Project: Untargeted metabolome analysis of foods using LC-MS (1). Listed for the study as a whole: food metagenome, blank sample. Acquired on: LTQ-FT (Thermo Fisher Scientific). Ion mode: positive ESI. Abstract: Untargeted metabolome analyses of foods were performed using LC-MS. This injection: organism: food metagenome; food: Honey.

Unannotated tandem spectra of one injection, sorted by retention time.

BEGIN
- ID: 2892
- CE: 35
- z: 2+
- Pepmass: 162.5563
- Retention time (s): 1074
mz;Height
84.9229;3
96.9398;6
98.9717;5
102.7961;3
114.9268;10
116.8970;99
126.9365;14
134.9043;24
144.8740;100
END

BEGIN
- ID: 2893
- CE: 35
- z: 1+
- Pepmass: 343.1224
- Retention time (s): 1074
mz;Height
193.0546;6
199.1595;10
253.2265;6
259.0621;11
265.1004;11
271.0660;19
277.2072;6
288.9131;21
289.9381;12
297.2082;8
307.1431;26
325.1028;100
325.9439;9
333.8948;8
END

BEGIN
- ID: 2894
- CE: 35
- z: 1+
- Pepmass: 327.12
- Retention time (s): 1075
mz;Height
162.9674;6
165.0451;8
215.1133;12
233.1322;8
237.0982;7
250.8557;9
253.0132;6
255.1492;8
260.8914;23
271.2163;5
273.0624;15
288.9118;12
290.9706;100
309.1244;53
END

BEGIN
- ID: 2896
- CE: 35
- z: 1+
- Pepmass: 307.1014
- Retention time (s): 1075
mz;Height
127.0076;8
144.9439;12
162.9356;8
180.9145;4
199.0561;6
224.9646;4
229.0217;11
241.0846;9
243.0225;9
253.0242;6
261.0117;14
271.0455;32
278.9730;5
288.9575;100
END

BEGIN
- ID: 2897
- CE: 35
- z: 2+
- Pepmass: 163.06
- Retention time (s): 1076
mz;Height
84.9124;4
96.9068;4
98.9235;2
102.6936;3
114.8414;9
116.9585;100
126.9269;12
134.8810;25
144.9456;84
END

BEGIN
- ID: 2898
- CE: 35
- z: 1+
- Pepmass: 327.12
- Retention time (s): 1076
mz;Height
144.9518;5
162.9742;6
164.9407;8
237.2266;9
251.0984;8
254.9323;7
260.9182;23
271.1451;6
273.1325;24
281.2859;9
288.8085;19
289.7994;7
290.9747;100
309.1766;45
END

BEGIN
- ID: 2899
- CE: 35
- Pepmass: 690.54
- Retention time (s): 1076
mz;Height
438.2375;18
509.9415;8
510.5635;11
528.1650;97
545.8697;10
557.7660;17
562.5092;9
628.3956;19
673.2244;100
END

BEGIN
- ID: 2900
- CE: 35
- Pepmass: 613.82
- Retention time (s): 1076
mz;Height
289.3421;10
307.8800;13
343.0477;14
361.4374;17
370.3958;17
433.1205;66
440.1408;10
443.1205;38
451.2534;100
523.7183;21
532.3108;49
559.2220;17
595.3154;18
596.3129;19
END

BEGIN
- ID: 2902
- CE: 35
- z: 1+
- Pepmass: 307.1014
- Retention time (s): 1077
mz;Height
98.9495;3
126.9964;11
144.9452;11
163.0153;8
211.0382;3
217.1117;4
223.2706;4
229.1375;4
240.9116;15
252.9669;12
258.9978;5
261.0022;13
271.0430;34
289.0112;100
END

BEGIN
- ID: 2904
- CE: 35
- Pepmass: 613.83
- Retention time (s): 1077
mz;Height
432.8708;57
443.3027;65
451.2837;100
END

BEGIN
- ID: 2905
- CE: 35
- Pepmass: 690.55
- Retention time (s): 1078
mz;Height
323.7523;20
367.8815;84
396.3231;22
419.8163;88
492.1984;17
510.6513;100
630.4213;82
672.0363;54
END

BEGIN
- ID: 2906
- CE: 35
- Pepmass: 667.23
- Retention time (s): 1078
mz;Height
487.0056;66
504.7979;76
519.2077;77
613.2418;46
622.7740;100
647.8751;28
END

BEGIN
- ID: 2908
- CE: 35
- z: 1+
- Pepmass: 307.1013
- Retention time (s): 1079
mz;Height
126.9427;4
145.0054;14
162.9160;13
199.0472;8
210.9897;8
225.0336;5
228.9864;8
240.9532;9
243.0200;5
253.1715;7
260.9382;12
271.1516;28
279.0876;4
288.9632;100
END

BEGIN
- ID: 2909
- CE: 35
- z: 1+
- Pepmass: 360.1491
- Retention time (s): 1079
mz;Height
162.9117;3
179.9458;3
198.0563;3
258.9316;2
288.9408;8
324.9403;100
332.2311;4
342.1062;23
342.9525;3
END

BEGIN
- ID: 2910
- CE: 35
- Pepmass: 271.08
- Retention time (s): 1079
mz;Height
108.9245;7
126.9280;10
145.1053;7
181.0006;8
193.0383;13
207.0580;6
210.9259;15
217.0198;6
223.1102;8
225.0099;13
235.0508;25
241.0379;7
243.0988;9
253.0439;100
END

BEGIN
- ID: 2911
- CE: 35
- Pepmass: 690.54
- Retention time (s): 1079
mz;Height
510.2773;69
527.2972;100
558.6008;80
565.2118;75
END

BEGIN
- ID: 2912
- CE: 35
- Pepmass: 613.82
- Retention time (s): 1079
mz;Height
354.9561;13
433.1008;5
434.0266;4
442.2903;9
443.1982;100
451.2731;26
477.1999;6
493.3788;4
523.3270;8
532.1873;14
559.2521;6
577.4877;4
596.0538;9
596.7838;7
END

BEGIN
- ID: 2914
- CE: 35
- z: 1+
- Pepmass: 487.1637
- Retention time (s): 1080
mz;Height
162.8901;3
252.9024;4
259.1357;3
271.0153;3
288.7038;20
306.8715;3
324.9603;100
361.2789;4
387.8477;2
396.6524;3
405.8691;3
451.1524;6
468.9700;2
END

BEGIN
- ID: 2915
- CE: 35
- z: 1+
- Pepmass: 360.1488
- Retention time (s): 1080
mz;Height
144.9310;3
180.0166;4
258.8811;3
288.7542;8
324.8888;100
342.1528;23
342.9107;5
END

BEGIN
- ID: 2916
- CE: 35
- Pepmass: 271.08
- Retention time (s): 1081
mz;Height
108.9655;7
127.0095;18
144.9628;8
165.0363;10
193.0353;19
206.9478;18
211.0640;14
217.0253;9
222.9803;8
225.1331;14
235.0716;32
241.1230;14
243.0782;19
253.0188;100
END

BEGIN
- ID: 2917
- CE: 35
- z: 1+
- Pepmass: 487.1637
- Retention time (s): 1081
mz;Height
182.0942;10
211.2231;35
272.0881;16
288.9276;45
289.9279;23
325.1088;100
326.0421;59
350.0944;8
362.2702;66
372.9429;13
406.8378;38
415.8748;9
451.9741;44
470.2713;28
END

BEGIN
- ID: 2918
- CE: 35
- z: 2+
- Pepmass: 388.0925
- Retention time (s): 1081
mz;Height
289.1193;12
298.0253;100
339.1432;3
369.2435;4
370.2213;7
379.2398;17
END

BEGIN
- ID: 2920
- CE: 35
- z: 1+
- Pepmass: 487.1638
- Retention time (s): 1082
mz;Height
223.0109;4
229.1005;3
271.0790;7
288.8842;26
306.9773;4
325.0018;100
397.2223;3
451.1126;9
468.6708;7
469.3375;3
END

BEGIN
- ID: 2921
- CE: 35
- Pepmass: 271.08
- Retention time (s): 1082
mz;Height
126.9266;19
145.0116;8
169.0501;6
181.0257;12
193.0903;17
207.1161;11
211.0895;13
217.0466;10
223.1178;9
225.0143;13
235.0857;26
241.0524;9
243.1704;13
253.0865;100
END

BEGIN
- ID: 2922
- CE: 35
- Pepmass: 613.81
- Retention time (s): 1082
mz;Height
224.8889;15
344.2027;12
353.2336;20
357.9528;22
433.1841;12
442.3690;68
443.2362;100
451.1244;16
454.4385;15
532.8539;24
559.9356;6
577.3008;10
595.1306;18
596.2601;32
END

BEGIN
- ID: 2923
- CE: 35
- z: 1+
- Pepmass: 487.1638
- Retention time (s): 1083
mz;Height
162.8384;7
218.1424;10
260.1310;27
272.2146;9
285.9202;10
289.8531;22
307.2475;10
324.9694;73
326.0522;100
362.0881;11
375.8281;8
397.9807;10
404.2774;12
471.4240;16
END

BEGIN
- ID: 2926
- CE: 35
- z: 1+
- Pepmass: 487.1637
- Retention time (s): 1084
mz;Height
223.0461;2
247.0351;2
258.8695;2
271.1152;4
288.9110;19
306.3733;4
307.1685;3
324.9398;100
451.1965;5
468.4873;4
END

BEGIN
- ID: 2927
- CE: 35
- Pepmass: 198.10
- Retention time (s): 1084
mz;Height
179.9280;100
180.9110;5
END

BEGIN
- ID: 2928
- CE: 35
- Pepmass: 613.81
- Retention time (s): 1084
mz;Height
272.0784;9
281.0710;19
324.8933;12
355.3741;6
433.3450;32
442.1956;12
443.2453;100
484.1463;7
532.1319;25
540.9623;10
559.2526;10
576.9421;6
595.3633;6
596.0668;8
END

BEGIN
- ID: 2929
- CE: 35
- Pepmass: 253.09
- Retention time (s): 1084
mz;Height
97.0267;4
127.0202;9
174.9365;5
180.8878;5
187.1228;4
188.9872;6
191.0923;5
193.0787;5
198.8917;25
207.0315;28
216.9947;51
222.9911;10
225.0225;5
235.0658;100
END

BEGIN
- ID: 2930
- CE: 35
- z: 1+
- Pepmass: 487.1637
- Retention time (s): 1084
mz;Height
181.9923;7
216.8604;8
254.1122;8
283.2058;12
290.1553;20
307.9319;18
325.1094;40
326.1314;100
362.2159;26
411.8061;15
427.2516;8
452.0041;18
452.7577;4
470.1504;26
END

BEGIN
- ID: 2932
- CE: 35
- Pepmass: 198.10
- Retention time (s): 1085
mz;Height
162.8645;22
179.9254;100
180.9115;5
END

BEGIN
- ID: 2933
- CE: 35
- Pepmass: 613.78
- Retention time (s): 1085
mz;Height
274.0305;22
433.0602;69
443.5243;47
595.9313;100
END

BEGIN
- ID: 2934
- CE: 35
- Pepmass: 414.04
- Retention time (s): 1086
mz;Height
252.1592;2
293.7919;6
324.1527;100
371.0715;2
377.3987;8
395.9055;21
END

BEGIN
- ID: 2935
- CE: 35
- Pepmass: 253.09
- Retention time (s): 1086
mz;Height
97.0397;4
126.9511;9
163.0349;5
181.1026;6
186.9946;7
188.9785;13
192.9770;8
198.9639;18
204.9867;3
206.9110;19
216.9281;52
223.1046;5
225.1012;4
234.9699;100
END

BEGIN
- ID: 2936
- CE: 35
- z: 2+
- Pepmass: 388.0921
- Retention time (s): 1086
mz;Height
226.2163;3
289.0464;11
298.0051;100
370.2422;2
379.2115;10
END

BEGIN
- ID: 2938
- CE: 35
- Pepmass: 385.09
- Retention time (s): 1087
mz;Height
223.0599;3
258.9487;12
264.9061;4
276.8950;40
289.0270;3
294.9804;84
301.2718;3
307.0269;10
318.8849;3
325.0015;66
331.0683;5
336.9343;5
349.0637;46
367.1346;100
END

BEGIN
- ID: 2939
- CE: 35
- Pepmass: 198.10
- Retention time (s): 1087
mz;Height
162.9670;17
179.9409;100
180.8618;10
END

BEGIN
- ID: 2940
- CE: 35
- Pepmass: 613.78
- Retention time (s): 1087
mz;Height
307.3276;8
352.1622;87
355.1019;18
367.4311;31
370.0699;34
433.0594;12
442.4319;25
443.0907;54
451.3455;64
553.7190;100
592.9776;25
596.3070;14
END

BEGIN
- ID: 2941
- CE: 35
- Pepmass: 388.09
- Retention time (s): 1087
mz;Height
225.0533;2
289.0188;7
297.9665;100
327.3818;2
356.2035;3
361.3862;3
369.2071;6
370.1728;10
379.2407;34
END

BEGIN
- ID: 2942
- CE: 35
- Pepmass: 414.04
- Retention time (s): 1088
mz;Height
271.3356;3
279.1128;2
294.0217;9
306.2225;4
324.0473;100
395.7952;14
396.4671;5
END

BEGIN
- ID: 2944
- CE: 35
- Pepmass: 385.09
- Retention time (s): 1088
mz;Height
223.0765;2
259.0154;13
264.9759;5
277.0383;36
294.8907;64
306.9743;5
318.8813;2
324.9775;49
331.0864;3
336.9505;6
349.0178;34
366.9864;100
END

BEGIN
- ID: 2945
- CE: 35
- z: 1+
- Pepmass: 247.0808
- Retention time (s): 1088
mz;Height
126.9400;3
138.9989;3
151.0101;6
157.0525;5
162.9881;4
168.9410;48
180.9496;8
186.9645;3
193.0143;5
199.0153;4
200.9449;4
211.0530;21
219.0989;4
229.0253;100
END

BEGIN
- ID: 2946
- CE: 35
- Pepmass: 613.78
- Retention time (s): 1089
mz;Height
477.4882;100
END

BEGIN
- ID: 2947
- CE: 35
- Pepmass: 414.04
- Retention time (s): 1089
mz;Height
267.1611;2
294.0641;19
306.1341;4
323.9739;100
350.0533;3
370.3667;4
396.0451;40
END

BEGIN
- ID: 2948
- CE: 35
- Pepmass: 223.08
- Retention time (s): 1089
mz;Height
80.9206;4
96.9526;5
126.8900;4
149.0453;2
156.8057;5
158.9292;6
161.0638;2
169.0461;5
176.9563;45
186.9432;34
193.1111;9
195.0385;5
204.8732;100
206.9456;7
END

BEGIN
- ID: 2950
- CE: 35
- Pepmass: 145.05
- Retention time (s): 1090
mz;Height
84.9176;4
96.9368;2
98.8775;18
126.8904;100
END

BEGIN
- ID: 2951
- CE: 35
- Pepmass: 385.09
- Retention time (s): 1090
mz;Height
223.1139;5
259.0510;11
264.8056;4
277.0874;31
295.0024;73
307.0272;6
318.9395;3
325.0106;55
330.9660;3
336.8738;5
349.0862;36
367.0884;100
END

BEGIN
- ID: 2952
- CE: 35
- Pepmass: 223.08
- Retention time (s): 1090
mz;Height
80.9111;8
96.9809;11
148.9102;8
158.9482;8
163.0450;8
165.0598;7
169.0334;8
176.9728;63
181.0792;6
186.9724;33
192.8924;9
195.0835;10
204.9370;100
207.1048;8
END

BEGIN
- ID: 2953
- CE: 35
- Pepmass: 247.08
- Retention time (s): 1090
mz;Height
115.0080;3
138.9707;9
144.9157;4
151.0199;5
162.8321;4
169.0333;41
180.9102;6
183.0531;3
187.0509;3
193.1068;5
198.9440;6
200.9861;6
211.0939;13
229.0239;100
END

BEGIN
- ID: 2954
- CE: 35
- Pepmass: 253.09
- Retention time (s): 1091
mz;Height
97.0709;5
126.9882;5
181.0670;7
186.8068;13
189.0400;15
191.0796;5
192.9899;11
198.9546;25
205.0813;7
207.0015;27
216.9594;56
223.0638;6
225.0661;6
235.0638;100
END

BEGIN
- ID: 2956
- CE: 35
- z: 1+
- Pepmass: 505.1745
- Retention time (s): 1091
mz;Height
145.0815;9
253.0552;12
279.2058;38
324.9185;100
362.2166;32
379.3029;36
469.2856;19
486.5555;56
487.1866;33
END

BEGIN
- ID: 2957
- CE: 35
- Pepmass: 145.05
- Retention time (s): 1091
mz;Height
84.9066;5
96.8855;3
98.8949;16
126.9034;100
END

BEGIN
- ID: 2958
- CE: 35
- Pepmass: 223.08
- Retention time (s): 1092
mz;Height
80.9065;5
96.9717;6
127.0729;5
156.8401;5
158.9791;8
162.9353;6
168.8260;7
176.9648;56
181.0833;5
186.8981;34
193.0106;9
195.0654;6
204.9274;100
207.1019;5
END

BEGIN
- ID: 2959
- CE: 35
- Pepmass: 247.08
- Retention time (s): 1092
mz;Height
126.9265;3
138.9073;4
144.8797;4
162.7947;9
164.9049;6
169.0295;70
180.9225;12
183.1631;3
193.1187;5
201.1450;8
210.9291;18
217.1893;3
219.2298;6
229.0177;100
END

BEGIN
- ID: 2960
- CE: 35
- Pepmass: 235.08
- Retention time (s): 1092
mz;Height
111.0117;5
126.9353;14
138.9236;6
144.9589;11
169.0254;6
170.8752;6
179.0851;20
181.0758;6
188.9546;34
193.0927;6
199.0239;38
205.0599;6
207.0896;12
217.0424;100
END

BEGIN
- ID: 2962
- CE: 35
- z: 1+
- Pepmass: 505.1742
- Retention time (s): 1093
mz;Height
169.1376;34
222.3420;39
486.9951;100
END

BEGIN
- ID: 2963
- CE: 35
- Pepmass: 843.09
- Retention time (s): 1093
mz;Height
824.9589;100
END

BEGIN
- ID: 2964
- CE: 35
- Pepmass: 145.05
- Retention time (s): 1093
mz;Height
84.9111;4
96.9473;3
98.9184;16
126.9373;100
END

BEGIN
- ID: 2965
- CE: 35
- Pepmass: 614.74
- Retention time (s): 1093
mz;Height
362.2338;5
416.3262;6
443.1928;100
443.8989;13
453.2700;6
524.1214;6
533.2424;5
579.5534;13
597.3071;9
END

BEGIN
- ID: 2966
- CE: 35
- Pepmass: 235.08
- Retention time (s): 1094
mz;Height
96.9180;6
126.9240;11
139.0557;7
144.9211;12
157.0533;5
163.1054;5
171.0527;10
179.0717;36
186.8801;7
189.0621;39
199.0663;20
205.0299;6
207.0288;27
216.9171;100
END

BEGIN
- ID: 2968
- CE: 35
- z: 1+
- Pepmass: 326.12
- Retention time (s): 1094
mz;Height
127.9545;3
144.9034;3
162.8894;6
163.9316;8
241.9956;3
248.1596;3
254.0263;7
259.7941;12
268.1560;6
269.1452;33
270.1334;5
272.0117;22
289.9087;100
308.0038;13
END

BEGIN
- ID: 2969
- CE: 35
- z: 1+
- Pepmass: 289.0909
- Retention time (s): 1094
mz;Height
127.0140;26
144.9781;9
162.8640;8
169.0698;7
198.8852;10
211.0266;13
223.0569;10
224.9782;7
228.9048;7
243.1259;12
253.0355;37
260.9171;10
271.0875;100
280.0448;11
END

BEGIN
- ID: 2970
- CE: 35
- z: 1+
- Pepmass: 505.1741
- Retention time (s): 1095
mz;Height
163.2145;7
228.9621;12
307.0400;13
310.1922;14
324.9178;34
342.2956;4
384.9462;17
415.0632;31
429.3108;6
451.8369;15
469.3214;7
486.5110;100
487.3774;16
END

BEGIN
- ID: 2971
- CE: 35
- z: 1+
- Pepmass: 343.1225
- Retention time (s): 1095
mz;Height
199.1075;14
217.0435;3
249.2467;4
253.2741;9
259.0877;11
269.1481;5
271.0210;10
276.8905;7
289.1933;20
289.8911;5
301.1226;4
307.0317;8
325.0106;100
325.9832;4
END

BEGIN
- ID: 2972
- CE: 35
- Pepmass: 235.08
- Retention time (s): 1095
mz;Height
96.9491;10
124.9553;4
126.8305;5
138.9424;5
145.0335;11
165.0254;4
174.7833;4
179.1150;6
181.0115;4
189.0337;21
193.0542;6
199.0343;21
207.0831;15
216.9482;100
END

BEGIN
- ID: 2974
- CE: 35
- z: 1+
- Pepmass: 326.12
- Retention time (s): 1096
mz;Height
144.8250;2
145.9708;5
162.8054;7
163.9051;9
241.7739;3
248.1458;4
254.0761;5
260.0593;9
269.2263;3
272.0821;17
289.8369;100
307.9882;14
END

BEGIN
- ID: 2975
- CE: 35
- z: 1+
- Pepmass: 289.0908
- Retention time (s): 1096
mz;Height
126.9490;29
144.8591;10
162.9612;7
168.9449;7
199.0119;6
210.9258;11
223.0987;15
225.0305;7
241.1238;9
243.1207;12
253.0121;29
261.0325;7
271.1846;100
279.9855;21
END

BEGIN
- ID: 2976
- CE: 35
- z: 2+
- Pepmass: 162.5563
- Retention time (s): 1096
mz;Height
84.9516;5
96.9922;5
98.9482;2
114.8802;7
116.9543;100
126.9259;13
134.9435;20
144.9324;81
END

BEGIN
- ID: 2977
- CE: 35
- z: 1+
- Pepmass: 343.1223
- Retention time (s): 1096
mz;Height
181.0559;8
198.2346;9
236.2779;13
245.3018;10
252.2582;11
271.0896;19
283.1373;11
289.0025;21
297.2751;26
307.2096;14
315.1212;8
320.6959;18
324.2496;52
325.2682;100
END

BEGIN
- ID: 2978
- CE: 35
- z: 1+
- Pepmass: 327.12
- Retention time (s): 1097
mz;Height
165.1010;12
214.9427;5
236.8165;18
250.9445;9
258.8130;5
260.8314;28
267.1481;8
271.2226;5
273.0667;24
281.1695;8
288.7610;17
290.3338;34
290.9346;100
309.1096;71
END

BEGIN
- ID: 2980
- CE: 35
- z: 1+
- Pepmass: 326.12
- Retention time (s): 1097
mz;Height
126.9181;3
128.0275;4
144.9861;5
145.9544;5
162.8571;13
163.8642;10
217.8089;3
230.0866;3
235.9696;3
254.1680;8
269.1495;4
271.9469;36
290.0448;100
307.9568;20
END

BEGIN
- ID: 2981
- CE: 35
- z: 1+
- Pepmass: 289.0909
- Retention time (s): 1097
mz;Height
126.9989;26
145.0030;12
162.8738;8
169.0961;9
198.9883;8
211.1030;13
222.9706;10
225.0652;7
240.9903;7
243.0375;15
252.9471;34
261.1802;8
271.0104;100
280.0092;7
END

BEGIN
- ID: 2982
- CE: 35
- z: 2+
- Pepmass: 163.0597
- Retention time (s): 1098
mz;Height
84.8562;3
96.9459;5
98.9969;2
102.8375;4
114.8385;10
116.9523;100
126.9095;13
134.8567;22
144.9487;80
END

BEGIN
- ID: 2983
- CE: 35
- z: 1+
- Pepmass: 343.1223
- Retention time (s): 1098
mz;Height
162.8241;8
163.9716;3
199.0518;7
216.8718;4
228.8811;7
252.9893;10
259.2103;8
271.0588;16
288.8300;21
289.9722;4
297.2160;4
307.0289;14
325.0255;100
326.0266;6
END

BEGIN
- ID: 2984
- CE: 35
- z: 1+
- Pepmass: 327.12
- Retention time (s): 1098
mz;Height
144.8952;6
162.8651;6
164.8351;12
195.9235;5
232.9535;5
250.9782;12
255.0134;17
261.1505;20
270.1733;10
272.9827;24
288.8660;11
290.2510;10
290.9686;100
309.0552;60
END

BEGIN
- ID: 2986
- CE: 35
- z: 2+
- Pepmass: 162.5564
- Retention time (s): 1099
mz;Height
84.8307;4
96.8991;4
98.9189;3
102.6375;3
114.8878;9
116.9626;100
126.9311;15
134.8509;21
144.8687;91
END

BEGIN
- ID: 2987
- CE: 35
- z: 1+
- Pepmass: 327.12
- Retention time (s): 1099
mz;Height
127.0438;5
144.8446;10
206.8379;6
231.1615;7
249.0123;8
250.9821;8
252.9949;5
255.1200;11
258.8543;6
271.0825;8
273.0132;28
288.8673;20
291.0928;100
309.0421;35
END

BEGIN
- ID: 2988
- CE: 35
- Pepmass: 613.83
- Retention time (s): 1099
mz;Height
259.0368;9
344.3694;14
378.1098;6
404.3131;14
442.0062;13
443.2801;100
523.6385;17
532.1190;9
559.2256;6
560.3135;14
577.0905;7
595.5549;9
596.6791;5
603.3148;20
END

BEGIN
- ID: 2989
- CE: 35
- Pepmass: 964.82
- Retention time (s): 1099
mz;Height
457.3859;100
END

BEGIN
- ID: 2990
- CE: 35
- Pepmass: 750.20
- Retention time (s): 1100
mz;Height
377.9386;43
391.1935;84
396.0704;62
408.0289;68
437.1490;100
498.0102;30
533.8431;25
569.9099;46
642.3244;39
660.3635;56
732.4092;83
END

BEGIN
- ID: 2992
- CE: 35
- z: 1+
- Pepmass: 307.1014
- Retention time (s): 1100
mz;Height
126.9880;7
144.9317;11
162.8963;12
207.1399;4
210.9448;4
225.0991;4
229.1390;9
241.2416;5
242.9455;7
252.9642;9
258.8683;5
260.9823;12
271.0222;35
289.0296;100
END

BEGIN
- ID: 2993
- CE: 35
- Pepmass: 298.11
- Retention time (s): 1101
mz;Height
135.9661;80
163.0471;3
178.1117;9
202.1630;16
208.0286;17
231.9960;4
262.1121;19
263.0294;6
280.1936;100
288.9567;29
END

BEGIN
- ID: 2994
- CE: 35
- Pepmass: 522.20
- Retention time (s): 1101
mz;Height
180.0929;5
288.8551;9
294.0573;5
295.3564;10
324.8682;37
342.0960;3
448.0762;5
449.6776;13
486.7464;39
504.2976;100
END

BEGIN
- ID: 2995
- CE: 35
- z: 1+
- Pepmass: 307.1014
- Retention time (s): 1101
mz;Height
98.0306;8
114.9970;6
174.1971;8
199.1357;9
200.9899;11
218.1046;13
220.1967;13
222.1900;4
232.0736;5
241.9217;11
272.1473;64
272.9747;6
277.0294;7
290.0508;100
END

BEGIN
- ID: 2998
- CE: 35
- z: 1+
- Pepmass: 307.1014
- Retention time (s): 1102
mz;Height
126.8441;4
144.8573;11
162.8658;8
211.0903;3
225.1028;3
229.0107;7
241.0407;7
242.9176;9
253.0332;6
258.9165;4
261.0280;12
271.0505;27
278.9917;4
288.9331;100
END

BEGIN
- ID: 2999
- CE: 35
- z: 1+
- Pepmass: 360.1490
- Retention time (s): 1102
mz;Height
179.8651;8
289.0220;7
306.9705;2
324.8334;100
332.3442;5
342.0954;23
342.8176;6
343.4188;2
END

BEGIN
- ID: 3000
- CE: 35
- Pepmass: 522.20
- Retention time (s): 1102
mz;Height
228.1216;4
294.1461;4
324.3245;6
325.1612;4
437.8115;3
462.3991;5
486.2913;25
487.0244;8
504.3510;100
505.3834;6
END

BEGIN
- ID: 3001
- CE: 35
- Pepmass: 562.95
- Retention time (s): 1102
mz;Height
481.1598;34
489.2086;57
521.0551;100
544.4863;72
545.1930;71
END

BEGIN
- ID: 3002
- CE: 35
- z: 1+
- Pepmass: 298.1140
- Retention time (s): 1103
mz;Height
136.0343;73
162.9749;5
178.0744;9
202.1078;11
207.9709;32
243.9723;4
262.0565;14
263.0353;12
280.1761;100
288.9655;58
END

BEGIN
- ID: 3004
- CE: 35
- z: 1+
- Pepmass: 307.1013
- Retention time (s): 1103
mz;Height
126.9246;8
144.9119;13
162.8230;10
199.0034;6
211.0682;4
216.8784;5
228.9871;6
241.0381;8
243.0639;7
252.9823;6
258.8439;7
260.9496;11
271.0364;36
289.0448;100
END
